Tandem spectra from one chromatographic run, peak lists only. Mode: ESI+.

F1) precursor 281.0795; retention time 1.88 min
top (above 50% of base peak) | 281.0816
mid (5-20%) | 124.9887	143.9997	147.0488	155.1125	160.0459	162.0034	185.1115	191.0270	193.9487	195.0194	213.0885	215.0469	218.0737	229.0909	234.9011	235.0900	243.0990	247.0892	249.0575	263.0981	277.0759

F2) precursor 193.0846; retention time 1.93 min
top (above 50% of base peak) | 193.0840
high (20-50%) | 170.0404
mid (5-20%) | 105.0059	105.0702	113.0265	133.0446	153.0729	169.9797	171.0222	176.0503	179.0482	182.0727	184.0434
low (below 5%) | 120.0805

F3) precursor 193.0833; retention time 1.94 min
top (above 50% of base peak) | 193.0854
high (20-50%) | 135.0499	161.0395
mid (5-20%) | 147.0393	152.0377	162.0648	164.1622	170.9665	172.0323	173.0105	176.9338	179.0488	187.0618
low (below 5%) | 123.9615

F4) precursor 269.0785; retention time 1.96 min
top (above 50% of base peak) | 120.0810	206.0827	252.0842
high (20-50%) | 188.0710
mid (5-20%) | 160.0337	176.0394	193.0809	195.0170	196.0701	201.0537	207.0890	216.9597	220.0640	222.0392	222.1204	234.0841	238.0718	246.0424	249.0757	251.2021	262.0530	267.0911

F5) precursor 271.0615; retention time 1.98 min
top (above 50% of base peak) | 120.0800
high (20-50%) | 166.0855	202.0869	206.0789	240.0526	252.0886	253.0899	256.1320	264.0577	271.0609
mid (5-20%) | 121.0828	146.0626	162.0867	172.0738	188.0666	192.0671	204.0434	226.0875	230.0788	237.0685	238.0670	246.0448

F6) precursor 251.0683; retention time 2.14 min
top (above 50% of base peak) | 251.0694
high (20-50%) | 249.1107
mid (5-20%) | 93.0721	97.0635	105.0494	130.0721	134.9412	147.0665	155.0851	159.0386	159.0782	174.0613	181.1238	192.9488	193.1212	201.0494	206.0341	206.0864	208.0204	213.0362	217.9420	234.9523

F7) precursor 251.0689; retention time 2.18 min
top (above 50% of base peak) | 251.0704
high (20-50%) | 249.1112
mid (5-20%) | 83.0250	94.0738	95.0875	116.0619	121.0268	142.9558	143.0516	145.0649	158.0706	159.0812	187.0743	199.0531	199.0979	201.0971	228.9460	233.1224	234.9562	235.1553	241.0829	243.1025

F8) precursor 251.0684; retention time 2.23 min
top (above 50% of base peak) | 251.0702
mid (5-20%) | 83.0486	135.1149	138.9626	148.0212	162.0468	162.0850	182.9489	184.9717	187.0271	193.0919	194.0392	202.0096	207.0626	212.9230	220.0017	234.9505
low (below 5%) | 130.0653	204.9458	222.9998	226.9551	235.9457

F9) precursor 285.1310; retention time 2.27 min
top (above 50% of base peak) | 285.1338
mid (5-20%) | 110.0591	162.1046	168.9776	191.0216	198.8955	208.9363	216.9391	219.0269	231.1821	234.0658	259.0660	260.9279	264.0726	264.9207	269.9122	270.9206	273.0690
low (below 5%) | 137.0574	242.0474	246.0726	247.0062

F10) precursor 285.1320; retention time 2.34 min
top (above 50% of base peak) | 285.1315
mid (5-20%) | 165.1283	181.0510	234.9546	252.0543	261.0663
low (below 5%) | 85.1037	119.0723	124.0635	173.0359	198.9276	221.0318	231.0611	235.9563	243.1068	244.9351	261.0206	262.9413	264.0995	267.0196	267.1024	283.1332

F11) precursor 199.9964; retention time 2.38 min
top (above 50% of base peak) | 176.9762	199.9981
high (20-50%) | 158.0026	176.0104	194.9921
mid (5-20%) | 124.9938	130.0141	156.0719	156.9641	158.0312	160.0129	168.0431	174.9746	175.9723	175.9863	176.9399	177.0418	177.0748	188.9750	193.9809	195.0520	196.0042

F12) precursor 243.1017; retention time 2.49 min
top (above 50% of base peak) | 243.1039
high (20-50%) | 189.0499
mid (5-20%) | 131.0480	159.0457	175.0295	187.0409	189.0146	195.0541	201.0583	216.0037	222.0350	228.0802
low (below 5%) | 147.0479	160.0469	169.0539	176.0419	183.0755	185.0586	186.0678	188.0703	218.0690	222.0626

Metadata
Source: Citrus sinensis
Mass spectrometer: maXis 4G
Preparation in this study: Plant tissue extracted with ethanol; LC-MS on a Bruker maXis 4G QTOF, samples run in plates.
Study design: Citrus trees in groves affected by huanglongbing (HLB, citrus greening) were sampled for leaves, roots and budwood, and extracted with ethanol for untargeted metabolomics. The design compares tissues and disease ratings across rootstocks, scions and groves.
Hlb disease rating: 2
Genotype: rootstock: Sour Orange
Strain: Parson Brown
Material: Budwood
Health: Survivor
Dataset: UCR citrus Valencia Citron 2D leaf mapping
